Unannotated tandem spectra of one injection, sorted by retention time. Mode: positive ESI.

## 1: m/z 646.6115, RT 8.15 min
strong (>30%): 646.614 628.601
medium (5-30%): 629.538 282.276 264.268 262.253
weak (<5%): 611.553 611.528 610.603 460.286 361.275 287.238 283.259 269.230 252.269 116.109

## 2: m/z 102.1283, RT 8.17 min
strong (>30%): 102.130 60.084 60.048
medium (5-30%): 58.068
weak (<5%): 74.098 72.084 57.074

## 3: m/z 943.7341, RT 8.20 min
strong (>30%): 943.731 553.454 413.266
medium (5-30%): 842.659
weak (<5%): 926.694 858.605 839.628 838.682 837.677 837.648 542.327

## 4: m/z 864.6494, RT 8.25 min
strong (>30%): 805.626 681.631
medium (5-30%): 838.688 837.678 806.562 805.569 804.621 778.604 680.617 184.072
weak (<5%): 835.702

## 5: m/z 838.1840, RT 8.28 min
strong (>30%): 838.180 779.611 778.606 654.615
medium (5-30%): 655.618

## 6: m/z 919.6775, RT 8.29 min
strong (>30%): 919.682 837.678
medium (5-30%): 778.603 654.609

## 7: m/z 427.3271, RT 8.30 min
strong (>30%): 427.327
medium (5-30%): 418.323 264.269 162.947
weak (<5%): 406.321 392.394 340.237 315.249 308.212 295.203 262.975 222.018 185.113 184.065 139.110 136.931 118.920 101.119 100.117 88.111 86.098

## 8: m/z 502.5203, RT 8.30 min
strong (>30%): 502.517
medium (5-30%): 485.489 485.342 303.288 289.287 289.272 107.069 89.062
weak (<5%): 428.318 111.087 88.113 71.091

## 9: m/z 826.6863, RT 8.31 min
strong (>30%): 815.699
medium (5-30%): 778.607 654.617 184.073

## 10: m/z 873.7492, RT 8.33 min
strong (>30%): 815.701
medium (5-30%): 873.753 786.601 184.073

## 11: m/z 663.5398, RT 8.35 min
strong (>30%): 663.540 607.394 551.330 495.268
medium (5-30%): 576.420 562.402 439.199 383.138 102.129 88.113 59.063
weak (<5%): 624.787 413.259 369.362 327.076

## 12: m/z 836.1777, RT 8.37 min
strong (>30%): 836.176
medium (5-30%): 834.669 834.603 776.588
weak (<5%): 833.669 833.602 833.572 833.536 832.661 832.602 832.576 817.704 806.642 806.614 806.131 779.613 778.601 777.620 777.591 777.530 695.631 654.626 654.596 652.606 652.542 634.625 633.643 632.650 632.626 615.630 614.643 519.858 519.361 392.387 184.073

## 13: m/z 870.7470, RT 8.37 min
strong (>30%): 837.693 812.610 783.573 184.073
medium (5-30%): 838.679 824.653 811.596 811.548 811.486 810.651 810.611 794.685 785.600 782.565 778.610 632.632 185.071 59.064
weak (<5%): 821.698 779.599

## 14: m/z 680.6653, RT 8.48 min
strong (>30%): 680.660 663.454
medium (5-30%): 607.390 551.329 495.266
weak (<5%): 663.563 662.638 439.206 407.319 383.316 383.136 327.078 59.062

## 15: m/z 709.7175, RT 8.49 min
strong (>30%): 709.709
medium (5-30%): 692.468 664.448 604.591 88.112 59.062
weak (<5%): 707.447 691.629 691.591 664.485 650.630 650.523 649.520 649.428 632.621 622.617 622.583 608.386 604.627 552.321 319.234 264.268 89.114

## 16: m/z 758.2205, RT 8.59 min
strong (>30%): 758.221
medium (5-30%): 503.108 429.089 341.016 281.051
weak (<5%): 741.196 415.036 355.070 326.967 295.103 266.999 221.084 207.032 184.074 147.066

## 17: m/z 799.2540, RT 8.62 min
strong (>30%): 799.247
medium (5-30%): 392.289 391.284 149.023 59.063
weak (<5%): 782.563 781.547 760.578 740.485 739.573 739.479 739.379 659.619 658.627 280.164 279.155 184.074 167.039 167.033 150.026 113.130

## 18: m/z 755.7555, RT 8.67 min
strong (>30%): 755.756
medium (5-30%): 668.651 650.646 580.534 88.113
weak (<5%): 738.598 737.615 720.555 697.581 670.612 642.631 632.663 611.878 610.863 579.536 496.401 482.386 481.389 454.373 454.357 453.535 453.359 452.534 452.515 451.515 413.257 365.143 296.291 282.275 118.127 102.126 59.064

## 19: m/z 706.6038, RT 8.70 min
strong (>30%): 647.543 629.531 385.349 370.358 367.337
medium (5-30%): 689.739 689.705 689.663 689.603 689.590 689.564 671.684 671.580 661.433 646.584 646.553 611.518 580.359 413.261 409.362 377.239 369.359 369.345 338.243 337.269 337.233 336.220 301.212 297.247 257.223 215.182 203.178 184.073 175.143 159.118 88.117

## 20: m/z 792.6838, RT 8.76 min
strong (>30%): 792.679
medium (5-30%): 310.311 88.113
weak (<5%): 774.676 732.582 732.561 651.645 634.473 607.573 605.467 603.539 453.359 439.333 385.277 184.073

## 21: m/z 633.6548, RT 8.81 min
strong (>30%): 615.628 265.272 264.269
medium (5-30%): 603.628 429.376 283.282 282.279 253.273 252.267
weak (<5%): 445.363 369.391

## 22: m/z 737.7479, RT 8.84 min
strong (>30%): 737.749 88.113
medium (5-30%): 650.646 632.633
weak (<5%): 735.400 702.580 614.623 264.268

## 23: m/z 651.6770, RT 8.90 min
strong (>30%): 633.635
medium (5-30%): 615.625 265.272 264.268
weak (<5%): 603.622 283.282 282.279 253.270 252.268

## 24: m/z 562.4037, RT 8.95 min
strong (>30%): 562.400
medium (5-30%): 88.113
weak (<5%): 545.523 545.496 545.460 545.442 545.334 544.557 544.533 544.422 532.285 527.504 527.443 526.330 504.219 502.212 502.138 482.393 475.315 475.240 467.373 465.378 433.363 417.282 413.266 359.171 320.341 310.318 275.166 219.100 172.093 163.076 102.129 89.110

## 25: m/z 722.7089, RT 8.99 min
strong (>30%): 722.710
medium (5-30%): 704.692 59.062
weak (<5%): 705.491 687.624 686.686 664.656 646.648 607.569 581.536 398.278 397.287 383.330 371.362 370.353 369.352 308.293 305.246 264.268 102.130

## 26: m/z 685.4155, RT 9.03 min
strong (>30%): 685.419 468.413 467.409 440.382
medium (5-30%): 439.377
weak (<5%): 524.472 496.446 495.441 430.090 411.342 355.066 183.172

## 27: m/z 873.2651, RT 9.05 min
strong (>30%): 873.270
medium (5-30%): 184.072 59.063
weak (<5%): 813.492 786.623 786.601 785.578 577.497 185.068 125.002

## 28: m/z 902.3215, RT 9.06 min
strong (>30%): 902.320
medium (5-30%): 867.714 867.682 843.622 842.628 842.566 815.712 646.469 629.474 605.470 576.517 575.505 184.071 88.113
weak (<5%): 899.786 885.711 884.655 849.511 842.665 837.645 834.613 786.636 293.205

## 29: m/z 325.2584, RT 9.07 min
strong (>30%): 88.113
medium (5-30%): 308.253 242.189 238.153 223.105 208.167 196.141 84.082
weak (<5%): 308.195 283.170 265.010 226.181 224.180 200.235 182.054 181.061 127.086

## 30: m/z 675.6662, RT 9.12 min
strong (>30%): 640.627
medium (5-30%): 675.665 360.352
weak (<5%): 658.639

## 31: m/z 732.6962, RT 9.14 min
strong (>30%): 732.695
medium (5-30%): 88.113
weak (<5%): 715.595 697.585 696.587 672.600 547.331 411.382 370.354 369.352 337.241 184.072 177.112 133.088

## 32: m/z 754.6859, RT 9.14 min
strong (>30%): 754.690
medium (5-30%): 88.113
weak (<5%): 737.540 737.494 719.648 719.578 718.698 706.468 696.663 696.567 695.504 681.625 639.570 613.565 579.531 551.497 523.490 495.430 481.396 480.420 453.361 395.192 363.285 184.074 96.921 88.078

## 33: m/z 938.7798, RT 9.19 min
strong (>30%): 938.771 903.740
medium (5-30%): 921.746 577.518 575.502
weak (<5%): 885.745 878.592 878.548 665.515 664.505 651.533 647.502 641.518 639.497 625.515 623.505 621.488 617.515 615.496 603.533 601.516 599.507 593.503 592.502 591.490 576.509 311.239 309.222

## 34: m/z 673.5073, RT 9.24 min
strong (>30%): 638.615
medium (5-30%): 371.360 358.341
weak (<5%): 673.498 664.645 640.646 370.347 369.351 304.233

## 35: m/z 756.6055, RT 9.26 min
strong (>30%): 756.608
medium (5-30%): 696.587 337.242
weak (<5%): 636.527 416.308 397.293 184.074 100.113

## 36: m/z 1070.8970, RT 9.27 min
strong (>30%): 1070.892 680.622 413.267
weak (<5%): 414.271

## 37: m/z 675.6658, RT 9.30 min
strong (>30%): 640.628
medium (5-30%): 675.665 360.352
weak (<5%): 658.639

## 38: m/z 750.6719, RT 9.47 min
strong (>30%): 750.672 88.113
medium (5-30%): 715.597
weak (<5%): 748.154 715.652 493.425 479.412 393.346

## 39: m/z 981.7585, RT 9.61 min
strong (>30%): 981.758 964.732
medium (5-30%): 656.495 291.233
weak (<5%): 655.490 292.235

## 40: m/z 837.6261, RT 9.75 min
strong (>30%): 837.626 778.607 578.522 577.518
medium (5-30%): 820.709 778.551 654.615 612.885 550.480 538.453 532.742 88.113
weak (<5%): 613.919 534.754 533.759 185.075 184.083 184.070

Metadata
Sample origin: Rattus norvegicus
This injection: method: RP LC-QTOF; strain: high capacity runner (HCR); material: plasma; sex: Male; treatment: untrained control; time: 14 week of age
Dataset: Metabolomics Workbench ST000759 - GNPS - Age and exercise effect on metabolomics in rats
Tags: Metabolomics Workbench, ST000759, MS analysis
